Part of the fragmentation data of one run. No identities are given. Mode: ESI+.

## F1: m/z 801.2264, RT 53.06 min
(183.969 | 100)
(782.592 | 77)
(783.575 | 62)
(742.513 | 50)
(659.553 | 49)
(660.553 | 34)
(743.650 | 29)
(741.587 | 27)
(757.617 | 14)
(758.514 | 8)
(616.494 | 8)
(184.937 | 8)
(520.295 | 8)
(414.384 | 6)
(617.546 | 5)
(740.313 | 5)
(636.263 | 5)
(677.675 | 4)
(618.662 | 4)
(518.271 | 4)
(784.486 | 3)
(594.137 | 3)

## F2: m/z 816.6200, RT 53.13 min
(631.612 | 100)
(675.592 | 97)
(758.608 | 22)
(184.007 | 18)
(798.676 | 13)
(630.637 | 7)
(579.174 | 7)
(629.696 | 5)
(773.585 | 4)
(711.192 | 4)
(757.568 | 3)
(756.669 | 3)
(355.067 | 3)
(632.367 | 3)
(676.575 | 2)
(633.480 | 2)
(651.052 | 2)
(799.697 | 2)
(371.078 | 2)
(373.106 | 1)
(429.187 | 1)
(563.276 | 1)

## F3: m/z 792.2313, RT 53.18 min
(184.007 | 100)
(651.571 | 59)
(650.579 | 24)
(185.007 | 17)
(606.468 | 11)
(551.383 | 10)
(550.350 | 5)
(612.678 | 3)
(649.496 | 3)
(652.589 | 2)
(552.511 | 2)
(480.350 | 2)
(264.195 | 2)
(773.671 | 2)
(185.983 | 2)
(481.441 | 2)
(505.132 | 1)
(748.542 | 1)
(630.726 | 1)
(774.566 | 1)
(607.620 | 1)
(373.165 | 1)

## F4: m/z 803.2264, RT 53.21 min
(184.072 | 100)
(744.591 | 80)
(784.555 | 73)
(743.516 | 67)
(785.675 | 46)
(661.492 | 32)
(618.628 | 30)
(745.564 | 29)
(564.181 | 26)
(759.490 | 25)
(638.197 | 23)
(698.090 | 17)
(549.333 | 16)
(566.083 | 15)
(221.011 | 15)
(185.011 | 14)
(742.723 | 14)
(662.503 | 13)
(355.066 | 13)
(679.574 | 13)
(563.336 | 12)
(726.414 | 12)

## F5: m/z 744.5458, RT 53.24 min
(603.587 | 100)
(602.635 | 14)
(575.572 | 11)
(601.614 | 9)
(685.519 | 9)
(184.027 | 8)
(604.352 | 4)
(684.542 | 4)
(667.201 | 2)
(726.767 | 2)
(429.089 | 1)
(445.152 | 1)
(185.021 | 1)
(561.562 | 1)

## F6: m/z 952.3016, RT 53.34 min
(429.113 | 100)
(355.166 | 64)
(889.266 | 35)
(445.129 | 32)
(341.084 | 25)
(371.132 | 18)
(651.281 | 16)
(281.140 | 16)
(267.034 | 13)
(503.221 | 9)
(519.046 | 9)
(430.030 | 5)
(251.093 | 5)
(698.868 | 4)
(415.105 | 4)
(806.726 | 4)
(593.149 | 4)
(327.059 | 3)
(888.066 | 3)
(892.903 | 3)
(431.070 | 3)
(279.312 | 3)

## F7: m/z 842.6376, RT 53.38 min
(657.621 | 100)
(783.486 | 54)
(701.645 | 30)
(824.560 | 17)
(656.736 | 15)
(655.636 | 12)
(784.512 | 8)
(184.063 | 5)
(659.551 | 5)
(636.720 | 5)
(305.960 | 4)
(825.549 | 4)
(629.696 | 3)
(206.998 | 3)
(806.672 | 2)
(658.509 | 2)
(758.734 | 2)
(798.520 | 2)
(683.578 | 1)
(562.355 | 1)
(826.253 | 1)
(769.865 | 1)

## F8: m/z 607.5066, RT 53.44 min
(551.387 | 100)
(279.279 | 73)
(589.563 | 13)
(495.327 | 8)
(309.284 | 3)
(277.293 | 3)
(225.165 | 3)
(590.607 | 3)
(552.767 | 3)
(267.213 | 2)
(291.241 | 2)
(571.611 | 2)
(261.107 | 2)
(135.143 | 2)
(239.230 | 2)
(266.335 | 2)
(265.289 | 2)
(549.537 | 2)
(213.215 | 2)
(413.361 | 2)
(281.314 | 2)
(145.074 | 2)

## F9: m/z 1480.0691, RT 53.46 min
(759.567 | 100)
(721.630 | 87)
(760.633 | 69)
(722.561 | 49)
(720.591 | 47)
(758.634 | 43)
(735.651 | 20)
(1421.177 | 17)
(773.623 | 17)
(732.613 | 16)
(734.649 | 15)
(746.666 | 14)
(774.746 | 12)
(747.643 | 12)
(790.665 | 11)
(748.651 | 8)
(904.641 | 8)
(733.580 | 8)
(941.651 | 7)
(736.634 | 7)
(690.645 | 6)
(1172.811 | 5)

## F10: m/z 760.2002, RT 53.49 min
(184.009 | 100)
(371.052 | 55)
(355.028 | 44)
(184.961 | 20)
(429.066 | 10)
(266.942 | 6)
(445.138 | 5)
(447.065 | 3)
(186.078 | 2)
(280.998 | 2)
(223.027 | 1)
(371.966 | 1)
(372.996 | 1)
(340.999 | 1)
(355.823 | 1)
(503.302 | 1)

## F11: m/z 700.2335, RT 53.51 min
(445.109 | 100)
(371.084 | 95)
(355.080 | 46)
(519.118 | 19)
(429.118 | 17)
(223.066 | 14)
(297.008 | 7)
(281.112 | 5)
(341.001 | 4)
(207.089 | 4)
(682.566 | 4)
(267.012 | 4)
(559.604 | 3)
(503.158 | 3)
(593.217 | 3)
(681.919 | 3)
(445.912 | 2)
(223.824 | 1)
(356.923 | 1)
(184.010 | 1)
(641.537 | 1)
(372.216 | 1)

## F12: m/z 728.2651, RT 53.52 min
(629.537 | 100)
(669.490 | 77)
(630.521 | 60)
(487.249 | 38)
(668.524 | 14)
(488.291 | 12)
(445.080 | 10)
(545.454 | 9)
(607.537 | 8)
(371.155 | 7)
(547.566 | 7)
(608.605 | 5)
(355.035 | 5)
(709.883 | 3)
(429.091 | 3)
(548.584 | 3)
(710.746 | 3)
(565.552 | 2)
(670.366 | 2)
(183.989 | 2)
(223.089 | 2)
(587.738 | 2)

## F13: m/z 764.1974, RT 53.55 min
(184.073 | 100)
(623.500 | 50)
(357.067 | 38)
(164.008 | 28)
(601.518 | 20)
(225.059 | 17)
(356.070 | 17)
(223.064 | 17)
(359.065 | 15)
(355.070 | 15)
(358.068 | 14)
(185.077 | 13)
(120.966 | 13)
(301.060 | 12)
(287.007 | 11)
(299.061 | 9)
(283.049 | 9)
(281.052 | 9)
(286.010 | 8)
(224.064 | 7)
(282.052 | 7)
(300.061 | 6)

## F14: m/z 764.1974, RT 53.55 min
(623.533 | 100)
(373.053 | 24)
(721.514 | 18)
(357.045 | 17)
(375.050 | 10)
(374.066 | 10)
(372.090 | 9)
(359.052 | 9)
(371.093 | 9)
(356.059 | 8)
(355.014 | 8)
(358.013 | 7)
(746.539 | 5)
(622.557 | 5)
(431.072 | 4)
(624.171 | 4)
(183.970 | 4)
(433.077 | 4)
(447.132 | 4)
(720.537 | 3)
(449.069 | 3)
(401.232 | 3)

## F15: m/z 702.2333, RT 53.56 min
(447.206 | 100)
(371.126 | 71)
(373.075 | 70)
(372.093 | 39)
(445.109 | 39)
(446.130 | 30)
(357.090 | 29)
(355.115 | 22)
(521.232 | 21)
(356.136 | 19)
(431.148 | 18)
(225.050 | 12)
(684.841 | 11)
(223.091 | 10)
(430.128 | 9)
(184.186 | 8)
(578.813 | 8)
(364.385 | 8)
(207.074 | 7)
(448.522 | 7)
(685.613 | 7)
(429.219 | 7)

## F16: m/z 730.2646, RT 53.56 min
(266.284 | 100)
(184.073 | 51)
(146.982 | 2)
(420.288 | 1)

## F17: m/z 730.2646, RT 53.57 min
(266.213 | 100)
(184.004 | 38)
(670.461 | 22)
(268.323 | 9)
(631.560 | 7)
(671.502 | 7)
(266.836 | 6)
(420.373 | 4)
(589.627 | 4)
(447.049 | 4)
(711.754 | 3)
(687.594 | 3)
(669.476 | 3)
(712.536 | 3)
(632.539 | 2)
(489.258 | 2)
(355.096 | 2)
(373.087 | 2)
(429.175 | 2)
(576.621 | 2)
(402.352 | 1)
(549.309 | 1)

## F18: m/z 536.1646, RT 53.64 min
(299.062 | 100)
(281.051 | 84)
(149.045 | 57)
(415.037 | 52)
(344.977 | 24)
(359.029 | 17)
(221.085 | 14)
(167.056 | 13)
(341.018 | 12)
(223.064 | 11)
(326.966 | 8)
(239.095 | 6)
(147.066 | 6)
(225.043 | 4)
(355.070 | 3)
(503.108 | 3)
(297.083 | 2)
(283.031 | 1)
(399.007 | 1)

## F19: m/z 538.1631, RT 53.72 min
(301.059 | 100)
(149.045 | 95)
(299.062 | 85)
(417.035 | 81)
(283.049 | 76)
(281.051 | 71)
(300.062 | 39)
(282.052 | 32)
(346.974 | 28)
(151.042 | 25)
(361.026 | 22)
(167.055 | 20)
(221.084 | 15)
(343.016 | 14)
(416.037 | 13)
(223.066 | 12)
(150.044 | 12)
(344.977 | 12)
(415.037 | 11)
(345.977 | 10)
(328.965 | 10)
(225.059 | 9)

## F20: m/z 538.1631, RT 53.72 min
(521.142 | 100)
(505.136 | 36)
(283.046 | 11)
(281.017 | 8)
(521.836 | 5)
(282.027 | 4)
(520.000 | 3)
(504.353 | 2)

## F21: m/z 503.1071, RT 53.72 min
(149.045 | 100)
(299.062 | 71)
(281.051 | 58)
(344.976 | 46)
(415.036 | 38)
(167.055 | 21)
(221.084 | 20)
(359.029 | 17)
(341.017 | 14)
(326.965 | 13)
(239.095 | 10)
(147.066 | 9)
(264.268 | 3)
(399.006 | 2)
(225.042 | 2)
(283.031 | 1)

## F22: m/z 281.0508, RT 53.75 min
(263.234 | 100)
(221.106 | 48)
(245.151 | 11)
(235.239 | 11)
(239.004 | 10)
(211.252 | 10)
(121.089 | 6)
(205.045 | 6)
(183.082 | 5)
(191.186 | 5)
(265.015 | 4)
(217.223 | 4)
(163.194 | 4)
(207.223 | 4)
(267.053 | 4)
(113.118 | 3)
(227.239 | 3)
(219.092 | 3)
(123.089 | 3)
(197.135 | 3)
(252.318 | 3)
(153.174 | 3)

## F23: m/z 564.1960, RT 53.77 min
(445.122 | 100)
(546.514 | 75)
(547.419 | 28)
(519.157 | 28)
(545.549 | 25)
(251.295 | 16)
(475.986 | 16)
(423.345 | 15)
(487.200 | 13)
(504.363 | 12)
(475.146 | 10)
(417.425 | 10)
(427.214 | 9)
(388.059 | 8)
(380.185 | 7)
(467.382 | 7)
(307.305 | 7)
(184.090 | 6)
(416.138 | 6)
(402.018 | 6)
(505.215 | 6)
(446.794 | 5)

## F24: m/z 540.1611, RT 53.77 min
(301.059 | 100)
(283.048 | 85)
(149.045 | 65)
(419.033 | 62)
(303.057 | 46)
(151.042 | 45)
(302.059 | 34)
(285.045 | 32)
(284.049 | 30)
(300.062 | 29)
(299.061 | 27)
(417.035 | 25)
(281.051 | 24)
(348.972 | 22)
(346.974 | 21)
(282.052 | 21)
(418.035 | 20)
(150.044 | 16)
(361.027 | 15)
(363.024 | 13)
(167.055 | 13)
(223.080 | 12)

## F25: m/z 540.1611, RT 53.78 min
(523.105 | 100)
(507.127 | 36)
(283.053 | 10)
(285.055 | 5)
(284.030 | 4)
(523.782 | 4)
(506.263 | 3)
(282.053 | 3)
(281.045 | 2)
(507.780 | 1)
(521.521 | 1)

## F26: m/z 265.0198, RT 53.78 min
(247.205 | 100)
(205.124 | 35)
(130.840 | 33)
(165.124 | 26)
(222.965 | 19)
(111.029 | 16)
(151.100 | 16)
(191.189 | 15)
(179.089 | 13)
(121.061 | 12)
(135.135 | 11)
(99.048 | 11)
(219.103 | 11)
(195.137 | 9)
(123.023 | 9)
(153.037 | 9)
(207.198 | 8)
(230.166 | 8)
(186.064 | 7)
(149.064 | 7)
(109.116 | 6)
(238.186 | 6)

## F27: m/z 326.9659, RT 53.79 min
(326.965 | 100)
(98.984 | 2)
(311.941 | 1)
(296.917 | 1)

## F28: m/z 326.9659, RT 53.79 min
(326.969 | 100)
(250.997 | 73)
(174.955 | 9)
(309.249 | 7)
(267.245 | 7)
(295.345 | 3)
(249.239 | 2)
(235.271 | 2)
(251.996 | 2)
(238.258 | 2)
(253.206 | 1)
(268.721 | 1)
(181.149 | 1)
(218.252 | 1)
(207.212 | 1)
(211.138 | 1)
(250.084 | 1)
(264.263 | 1)
(135.139 | 1)
(175.848 | 1)
(221.164 | 1)
(184.959 | 1)

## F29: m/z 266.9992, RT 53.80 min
(258.919 | 100)
(109.102 | 100)
(237.263 | 87)
(265.016 | 85)
(90.916 | 76)

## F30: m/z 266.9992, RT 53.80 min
(249.147 | 100)
(211.031 | 43)
(231.226 | 29)
(169.095 | 15)
(239.199 | 13)
(207.084 | 13)
(193.074 | 12)
(197.185 | 10)
(203.212 | 9)
(225.222 | 9)
(248.164 | 8)
(185.218 | 7)
(157.120 | 7)
(238.275 | 7)
(189.122 | 6)
(139.141 | 5)
(123.052 | 5)
(113.079 | 5)
(119.033 | 5)
(149.029 | 5)
(161.016 | 5)
(222.065 | 5)

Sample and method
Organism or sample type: Mus musculus
MS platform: LTQ Orbitrap Velos Pro
Preparation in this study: Lung homogenized in ammonium bicarbonate; MPLEx chloroform/methanol extraction, lipid (organic) phase analysed by LC-MS/MS on LTQ Orbitrap Velos Pro, positive mode.
Time: 2 days
Method: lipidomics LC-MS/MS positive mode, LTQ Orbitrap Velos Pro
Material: lung
Dataset: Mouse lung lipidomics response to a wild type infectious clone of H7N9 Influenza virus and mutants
